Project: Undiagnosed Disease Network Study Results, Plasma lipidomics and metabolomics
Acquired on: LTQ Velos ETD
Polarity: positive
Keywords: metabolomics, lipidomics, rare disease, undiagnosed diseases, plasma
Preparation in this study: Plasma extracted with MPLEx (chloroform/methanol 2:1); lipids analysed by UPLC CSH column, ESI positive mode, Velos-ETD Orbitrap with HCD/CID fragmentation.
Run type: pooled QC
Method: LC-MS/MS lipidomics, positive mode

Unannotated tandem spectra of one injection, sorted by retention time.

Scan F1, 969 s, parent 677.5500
peak_mz = [184.0730, 185.0767, 186.0775]
RelativeIntensity = [100, 28, 12]

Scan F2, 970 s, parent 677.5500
peak_mz = [184.0555, 185.0703, 186.0872, 658.6428, 659.6364, 677.5536]
RelativeIntensity = [100, 33, 13, 3, 14, 9]

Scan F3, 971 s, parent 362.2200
peak_mz = [99.0313, 109.1004, 111.1171, 113.1304, 115.0813, 121.1056, 123.1296, 125.1682, 137.1277, 139.1331, 141.1018, 151.1961, 157.1374, 171.1261, 176.1757, 192.2347, 205.1926, 211.1997, 215.1829, 232.2004, 243.1743, 249.1988, 256.2924, 271.1918, 285.3401, 295.3073, 299.3511, 301.2700, 302.1429, 303.2285, 326.4022, 327.1927, 334.3530, 343.4161, 344.2806, 345.2023]
RelativeIntensity = [21, 5, 7, 11, 7, 2, 6, 3, 4, 4, 4, 4, 13, 3, 3, 2, 3, 3, 5, 6, 6, 2, 2, 6, 3, 3, 2, 2, 9, 2, 4, 9, 2, 5, 38, 100]

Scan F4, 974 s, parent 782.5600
peak_mz = [184.0658, 185.0202, 186.0409, 697.6098]
RelativeIntensity = [100, 18, 5, 3]

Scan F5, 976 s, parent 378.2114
peak_mz = [85.0846, 95.1201, 97.0667, 99.0781, 101.0730, 111.1267, 113.0530, 115.0414, 123.0581, 131.0169, 137.1160, 139.1682, 141.1251, 142.1608, 154.9968, 156.9617, 171.1096, 173.1668, 195.2179, 231.0509, 246.1648, 248.0601, 287.1957, 290.2162, 301.1963, 304.1960, 311.2720, 318.0723, 327.1823, 342.3201, 343.1787, 359.2907, 360.2358, 361.2605, 363.2444, 369.3446]
RelativeIntensity = [6, 6, 33, 41, 12, 21, 35, 44, 27, 6, 11, 16, 21, 9, 11, 25, 8, 7, 8, 11, 9, 30, 8, 12, 6, 8, 6, 11, 12, 8, 10, 9, 100, 68, 6, 9]

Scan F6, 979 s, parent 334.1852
peak_mz = [99.0526, 109.0530, 111.0851, 113.0884, 115.0946, 121.0433, 127.0930, 131.0743, 139.1310, 141.0475, 149.0887, 153.1382, 155.1388, 157.1688, 165.1594, 167.1451, 169.1502, 171.1315, 192.2344, 203.9437, 205.1984, 215.1954, 238.0374, 241.1649, 267.2418, 271.1855, 274.3293, 276.2545, 278.2676, 281.2556, 290.1364, 298.3174, 299.1932, 306.2919, 316.2221, 317.1288]
RelativeIntensity = [12, 10, 17, 18, 22, 3, 9, 8, 7, 6, 16, 3, 8, 15, 5, 11, 25, 21, 6, 12, 3, 29, 3, 4, 4, 9, 10, 5, 7, 5, 7, 10, 16, 7, 56, 100]

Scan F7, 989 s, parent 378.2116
peak_mz = [97.0321, 99.0133, 101.1185, 111.0500, 113.1212, 115.1528, 123.0817, 125.1123, 127.0999, 131.1366, 135.1503, 137.1537, 139.1147, 141.1471, 142.1809, 151.0805, 155.1088, 157.0858, 171.1354, 185.0518, 195.1095, 231.1508, 248.1463, 289.1697, 318.2216, 319.3004, 320.2322, 327.2341, 332.3921, 343.2534, 350.1527, 359.4027, 360.2701, 361.1801, 363.1806, 369.0395]
RelativeIntensity = [36, 53, 22, 23, 34, 28, 27, 8, 8, 9, 6, 7, 11, 27, 14, 8, 9, 31, 23, 8, 6, 6, 41, 6, 17, 8, 7, 6, 11, 20, 9, 16, 100, 66, 7, 28]

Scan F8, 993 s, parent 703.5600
peak_mz = [184.0878, 185.0503, 186.0479, 684.6951, 685.6474]
RelativeIntensity = [100, 27, 9, 7, 14]

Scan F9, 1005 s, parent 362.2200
peak_mz = [97.0310, 99.1244, 101.1102, 113.0007, 115.0729, 121.1057, 123.0931, 131.1126, 132.1701, 137.1741, 139.1456, 141.0880, 153.0861, 157.0571, 181.0501, 215.2153, 221.1752, 232.2321, 243.2097, 259.2947, 275.2909, 285.1879, 287.2199, 299.1498, 302.2740, 303.2060, 304.1745, 311.1816, 317.1699, 318.3642, 326.2450, 327.1575, 344.3747, 345.1736, 353.3249, 353.9392]
RelativeIntensity = [17, 23, 8, 17, 9, 3, 11, 3, 6, 5, 3, 6, 4, 13, 4, 8, 3, 8, 5, 4, 5, 4, 8, 4, 11, 5, 4, 6, 4, 6, 7, 16, 37, 100, 9, 5]

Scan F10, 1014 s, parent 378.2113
peak_mz = [85.0643, 95.0822, 97.0337, 99.0366, 101.0251, 111.0605, 113.0575, 115.1560, 123.0396, 125.0715, 132.1606, 137.1252, 141.0578, 142.0915, 155.1463, 157.1392, 159.0545, 171.2036, 191.1469, 195.0961, 209.1964, 231.1807, 247.1924, 248.1455, 271.2303, 290.3054, 300.9116, 311.1927, 318.2666, 319.2734, 320.1992, 327.2930, 332.3918, 343.3152, 360.2673, 361.2010]
RelativeIntensity = [15, 11, 27, 61, 29, 25, 37, 46, 28, 9, 7, 10, 32, 15, 18, 43, 9, 7, 9, 9, 8, 10, 9, 26, 9, 6, 7, 8, 26, 8, 8, 8, 8, 21, 100, 77]

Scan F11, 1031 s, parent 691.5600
peak_mz = [184.0801, 185.0502, 186.0690, 592.6918, 593.6039, 672.7369, 673.7389]
RelativeIntensity = [100, 28, 9, 3, 6, 5, 12]

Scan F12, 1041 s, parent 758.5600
peak_mz = [184.0812, 185.0431, 186.0370]
RelativeIntensity = [100, 22, 6]

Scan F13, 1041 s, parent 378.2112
peak_mz = [83.0908, 97.1130, 99.0601, 101.1104, 108.9930, 113.1012, 115.1356, 121.0785, 123.1379, 137.0597, 139.1597, 141.1713, 142.1421, 151.1562, 153.1096, 154.0581, 155.1555, 157.0172, 159.1221, 171.1870, 191.1713, 226.9065, 231.0470, 248.2426, 273.8118, 287.2926, 290.3153, 311.1587, 318.2457, 320.3290, 334.3117, 342.2933, 343.2257, 350.2834, 360.3672, 361.1994]
RelativeIntensity = [7, 46, 49, 24, 7, 32, 41, 6, 39, 9, 6, 30, 7, 11, 6, 6, 9, 30, 11, 10, 6, 8, 12, 30, 6, 6, 11, 7, 29, 9, 7, 13, 16, 7, 100, 75]

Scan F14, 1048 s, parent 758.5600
peak_mz = [184.1000, 185.0494, 186.0436]
RelativeIntensity = [100, 24, 8]

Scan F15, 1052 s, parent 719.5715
peak_mz = [184.0564, 595.5398, 701.6490]
RelativeIntensity = [100, 12, 19]

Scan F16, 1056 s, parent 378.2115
peak_mz = [109.1275, 111.1387, 113.1464, 115.0388, 123.1432, 137.1706, 141.1004, 142.1477, 151.1859, 153.1612, 155.1103, 157.1378, 159.1728, 171.1457, 203.2535, 215.1392, 231.2051, 248.1373, 258.8786, 262.2939, 290.2686, 304.3763, 318.3273, 319.2709, 320.2190, 327.2491, 331.6990, 332.3716, 342.6501, 343.2992, 355.0866, 360.3116, 361.2065, 363.4031, 368.2295, 368.9160]
RelativeIntensity = [7, 20, 31, 31, 18, 6, 21, 12, 8, 7, 6, 38, 9, 7, 6, 7, 8, 34, 6, 7, 15, 5, 11, 7, 9, 5, 6, 6, 16, 23, 7, 100, 90, 5, 15, 19]

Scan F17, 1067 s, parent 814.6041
peak_mz = [109.1012, 124.9996, 184.0731, 185.0774, 341.3056, 342.3081, 343.3116, 387.2963, 502.3278, 503.3325, 504.3385, 524.2982, 556.4551, 626.2193, 629.5452, 631.4662, 673.5281, 770.5132, 797.6754, 814.5950]
RelativeIntensity = [3, 3, 100, 3, 6, 9, 3, 3, 14, 4, 4, 2, 2, 3, 14, 4, 2, 2, 2, 9]

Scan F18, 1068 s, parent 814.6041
peak_mz = [184.1252, 502.4238, 544.3630, 627.6376, 628.5646, 629.5400, 673.4981, 674.5356, 754.6161, 755.5387, 756.5991, 779.6563, 795.7911, 796.6179, 797.5698]
RelativeIntensity = [6, 3, 2, 11, 13, 100, 21, 4, 7, 10, 45, 2, 4, 8, 5]

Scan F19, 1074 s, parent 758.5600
peak_mz = [184.0650, 185.0287, 186.0582, 634.6442]
RelativeIntensity = [100, 22, 7, 3]

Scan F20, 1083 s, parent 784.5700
peak_mz = [183.9853, 185.0051, 186.0338, 724.5110, 725.4995]
RelativeIntensity = [100, 19, 3, 11, 12]

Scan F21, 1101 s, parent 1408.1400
peak_mz = [685.7214, 686.7236, 703.8062, 704.6956, 705.6545, 717.7336, 718.7325, 886.8616, 887.8009, 888.7561]
RelativeIntensity = [2, 3, 89, 100, 19, 4, 4, 59, 81, 19]

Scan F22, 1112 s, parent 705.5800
peak_mz = [124.9996, 184.0730, 185.0767, 186.0775]
RelativeIntensity = [3, 100, 27, 11]

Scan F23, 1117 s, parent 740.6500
peak_mz = [184.0981, 185.0492, 186.0594, 599.6390, 710.8918, 721.8220, 722.7311, 723.5315]
RelativeIntensity = [100, 23, 8, 4, 9, 3, 13, 2]

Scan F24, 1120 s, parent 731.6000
peak_mz = [184.0630, 185.1021, 186.1579, 682.3380, 713.7139]
RelativeIntensity = [100, 29, 13, 4, 21]

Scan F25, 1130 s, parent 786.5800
peak_mz = [124.9996, 164.0082, 184.0731, 185.0768, 186.0775, 187.0809, 623.5032, 645.4841]
RelativeIntensity = [4, 3, 100, 37, 36, 6, 2, 7]

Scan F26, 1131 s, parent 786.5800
peak_mz = [184.0536, 185.0453, 186.0354, 187.0492, 645.5293, 663.6544, 743.5198]
RelativeIntensity = [100, 37, 28, 6, 23, 2, 29]

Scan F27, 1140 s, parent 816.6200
peak_mz = [184.0768, 552.5341, 631.7018, 675.4827, 758.5508]
RelativeIntensity = [6, 2, 14, 13, 100]

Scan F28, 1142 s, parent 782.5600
peak_mz = [184.0023, 598.5381, 599.6358, 721.6243, 722.5980, 723.5065]
RelativeIntensity = [44, 6, 11, 10, 54, 100]

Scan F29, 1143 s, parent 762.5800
peak_mz = [124.9995, 184.0731, 185.0768, 186.0775, 187.0808]
RelativeIntensity = [5, 100, 41, 47, 11]

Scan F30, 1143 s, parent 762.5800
peak_mz = [184.0449, 185.0727, 186.0561, 187.0694, 188.1405, 499.4690]
RelativeIntensity = [100, 52, 52, 13, 2, 2]
